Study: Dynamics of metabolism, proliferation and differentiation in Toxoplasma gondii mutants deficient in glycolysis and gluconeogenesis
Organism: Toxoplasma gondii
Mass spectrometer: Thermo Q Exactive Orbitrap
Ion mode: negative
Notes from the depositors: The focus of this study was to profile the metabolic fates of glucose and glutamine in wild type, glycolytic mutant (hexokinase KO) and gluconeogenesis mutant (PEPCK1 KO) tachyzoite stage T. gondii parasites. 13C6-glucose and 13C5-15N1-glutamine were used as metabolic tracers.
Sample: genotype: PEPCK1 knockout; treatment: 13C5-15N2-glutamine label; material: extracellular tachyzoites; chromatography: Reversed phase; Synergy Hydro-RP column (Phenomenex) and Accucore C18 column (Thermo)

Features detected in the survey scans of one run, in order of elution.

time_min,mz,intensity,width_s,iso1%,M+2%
13.66,302.899,9.5e4,69,-,-
13.66,518.250,7.9e4,4,-,-
13.67,265.851,6.1e4,12,-,-
13.68,275.113,8.2e4,18,-,-
13.68,665.025,7.0e4,6,-,-
13.68,255.770,6.5e4,34,-,-
13.69,502.271,1.6e5,7,-,-
13.69,580.287,1.5e5,6,27,-
13.69,128.034,9.9e4,34,-,-
13.69,570.257,7.9e4,5,-,-
13.70,504.267,6.3e4,2,-,-
13.71,308.119,8.0e4,5,-,-
13.71,297.087,7.3e4,5,-,-
13.72,174.828,1.7e5,15,-,-
13.72,154.062,9.0e4,4,-,-
13.72,375.103,8.0e4,5,-,-
13.72,294.953,1.2e5,9,-,-
13.72,324.106,8.0e4,6,-,-
13.73,295.137,2.5e5,82,-,-
13.73,485.182,8.3e4,4,-,-
13.73,287.222,1.3e5,4,-,-
13.73,170.089,9.4e4,56,-,-
13.73,280.140,7.9e4,24,-,-
13.73,166.832,6.3e4,20,-,-
13.74,341.179,7.0e4,5,-,-
13.74,779.207,6.5e4,36,-,-
13.74,163.002,1.2e5,89,-,-
13.75,201.149,9.3e4,22,-,-
13.78,261.134,3.2e5,3,-,-
13.78,233.102,1.8e5,3,-,-
13.78,219.087,1.0e5,8,-,-
13.78,289.129,9.9e4,4,-,-
13.78,261.098,7.1e4,2,-,-
13.78,287.088,6.8e4,21,-,-
13.78,299.259,6.0e4,2,-,-
13.79,213.149,2.2e5,5,-,-
13.79,112.998,8.4e4,6,-,-
13.80,383.214,1.1e5,6,-,-
13.80,242.147,2.8e5,5,-,-
13.81,309.132,2.6e5,5,-,-
13.81,299.103,7.8e4,4,-,-
13.82,359.280,6.0e4,4,-,-
13.84,377.119,9.5e4,5,-,-
13.86,533.124,2.2e5,5,30,21
13.86,271.191,1.9e5,6,-,-
13.86,606.302,1.8e5,4,27,-
13.86,596.274,6.1e4,4,-,-
13.86,528.286,1.8e5,6,28,44
13.87,256.059,9.1e4,39,-,-
13.87,504.148,6.0e4,5,-,-
13.87,455.108,2.7e5,4,31,48
13.88,465.137,3.0e5,5,35,18
13.88,419.132,1.1e5,4,44,-
13.89,662.149,1.1e5,5,-,-
13.89,267.123,8.9e4,5,-,-
13.89,594.161,1.5e5,3,51,-
13.89,584.133,1.0e5,4,-,-
13.91,112.998,8.6e4,13,-,-
13.91,663.150,6.2e4,5,-,-
13.91,329.152,1.3e5,6,-,-
13.91,128.042,6.8e4,26,-,-
13.92,361.163,3.0e5,5,21,-
13.92,429.150,1.0e5,5,-,-
13.92,285.149,7.7e4,6,-,-
13.92,408.195,1.7e5,4,-,-
13.92,480.195,6.1e4,5,-,-
13.93,486.212,1.2e5,4,-,-
13.93,351.134,7.4e4,7,-,-
13.93,647.270,7.1e4,5,-,-
13.93,410.192,6.9e4,4,-,-
13.93,476.183,6.8e4,3,-,-
13.94,127.002,7.0e4,28,-,-
13.94,247.082,6.4e4,14,-,-
13.94,137.034,6.2e4,20,-,-
13.94,352.243,8.1e4,4,-,-
13.94,303.145,7.2e4,14,-,-
13.96,316.947,3.1e5,123,-,-
13.96,350.103,2.0e5,5,21,-
13.96,308.916,1.0e5,40,-,-
13.98,203.092,6.7e4,13,-,-
13.99,241.108,7.5e4,9,-,-
13.99,174.828,7.0e4,8,-,-
14.01,249.149,1.4e5,2,-,-
14.01,172.940,6.8e4,30,-,-
14.01,295.155,6.3e4,5,-,-
14.03,225.795,2.8e5,8,-,-
14.03,216.087,6.1e4,5,-,-
14.03,365.118,8.2e4,3,-,-
14.05,215.164,1.1e5,9,-,-
14.05,224.092,7.9e4,4,-,-
14.05,421.283,7.7e4,5,-,-
14.06,485.181,3.2e5,4,31,-
14.06,215.009,1.6e5,9,-,-
14.06,157.010,1.0e5,57,-,-
14.07,246.804,2.2e5,3,-,-
14.07,244.806,1.9e5,5,-,-
14.07,248.802,9.7e4,3,-,-
14.07,308.075,2.3e5,3,-,-
14.07,383.241,1.2e5,4,-,-
14.07,606.302,1.1e5,5,32,-
14.08,316.257,1.6e5,3,-,-
14.08,361.180,1.5e5,4,-,-
14.08,284.140,6.8e4,21,-,-
14.08,341.233,6.9e4,14,-,-
14.09,528.286,1.3e5,5,-,-
14.09,399.154,6.1e4,3,-,-
14.09,397.157,1.2e5,4,-,-
14.11,361.998,8.1e4,5,-,-
14.12,595.289,1.7e5,7,32,-
14.12,307.155,6.4e4,5,-,-
14.13,112.998,7.5e4,4,-,-
14.13,228.902,8.3e4,60,-,-
14.14,263.165,1.2e5,4,-,-
14.15,273.092,1.2e5,3,-,-
14.15,544.266,1.6e5,4,25,-
14.16,242.082,1.1e5,3,-,-
14.17,534.237,6.8e4,4,-,-
14.19,298.887,6.6e4,52,-,-
14.20,687.276,2.0e5,5,31,-
14.20,520.268,2.5e5,7,26,-
14.20,568.266,1.7e5,4,-,-
14.20,558.237,7.0e4,3,-,-
14.21,305.117,9.0e4,4,-,-
14.21,179.055,6.5e4,12,-,-
14.21,643.289,1.4e5,5,34,-
14.22,677.247,6.1e4,5,-,-
14.22,238.931,2.4e5,126,-,-
14.23,225.076,6.9e4,8,-,-
14.24,397.157,2.1e5,4,-,-
14.25,152.034,6.7e4,20,-,-
14.26,361.180,2.7e5,4,26,-
14.26,309.132,6.8e4,6,-,-
14.26,398.265,1.1e5,4,-,-
14.27,292.103,1.4e5,94,-,-
14.27,178.814,8.1e4,33,-,-
14.28,153.054,1.6e5,371,-,-
14.28,125.023,1.5e5,234,-,-
14.29,121.028,3.2e5,172,-,-
14.29,231.087,1.7e5,66,-,-
14.29,187.060,1.3e5,17,-,-
14.29,185.044,1.1e5,3,-,-
14.29,177.054,9.0e4,71,-,-
14.29,111.044,7.5e4,71,-,-
14.29,219.050,6.3e4,10,-,-
14.29,231.931,1.7e5,115,-,-
14.30,602.302,9.3e4,4,-,-
14.30,680.317,8.4e4,5,-,-
14.30,464.314,1.6e5,92,-,-
14.30,253.144,8.0e4,41,-,-
14.31,465.137,6.4e4,4,-,-
14.31,583.289,9.2e4,7,-,-
14.31,112.998,8.0e4,21,-,-
14.31,511.096,7.0e4,6,-,-
14.32,301.127,2.5e5,3,-,-
14.32,138.859,2.1e5,620,-,-
14.32,565.334,1.9e5,6,-,-
14.32,351.230,1.2e5,5,-,-
14.32,153.018,1.0e5,42,-,-
14.32,205.071,7.0e4,7,-,-
14.32,130.050,6.2e4,26,-,-
14.32,579.305,1.1e5,5,-,-
14.32,373.212,6.5e4,3,-,-
14.32,451.229,6.0e4,3,-,-
14.33,656.318,2.8e5,5,-,-
14.33,383.241,1.9e5,4,-,-
14.33,580.298,1.1e5,5,-,-
14.33,554.302,1.1e5,5,-,-
14.34,578.302,3.2e5,5,-,-
14.34,464.278,1.3e5,5,-,-
14.34,632.317,1.0e5,5,-,-
14.34,646.289,1.1e5,5,-,-
14.35,657.321,9.7e4,5,-,-
14.35,724.305,8.4e4,5,-,-
14.36,545.970,6.8e4,9,-,-
14.37,599.320,1.1e5,13,-,-
14.38,447.299,1.5e5,5,36,-
14.38,225.149,9.2e4,35,-,-
14.39,269.064,9.1e4,4,-,-
14.40,208.105,8.2e4,4,-,-
14.41,594.281,6.1e4,2,-,-
14.42,349.215,1.3e5,4,-,-
14.42,381.225,1.8e5,3,-,-
14.42,134.046,1.5e5,104,-,-
14.42,125.096,1.0e5,121,-,-
14.42,163.039,9.9e4,102,-,-
14.42,215.032,8.4e4,60,-,-
14.42,223.133,6.5e4,6,-,-
14.43,295.227,1.6e5,8,-,-
14.44,600.307,1.4e5,5,32,-
14.44,643.289,7.7e4,6,-,-
14.44,395.299,1.3e5,5,-,-
14.45,384.935,1.6e5,68,-,-
14.45,580.266,9.6e4,6,-,-
14.46,306.919,2.1e5,117,-,-
14.46,559.287,1.7e5,8,-,-
14.46,384.267,1.3e5,5,-,-
14.46,285.207,2.2e5,5,22,-
14.47,925.662,6.7e4,29,-,-
14.47,557.098,1.7e5,5,-,-
14.47,831.658,1.1e5,28,-,-
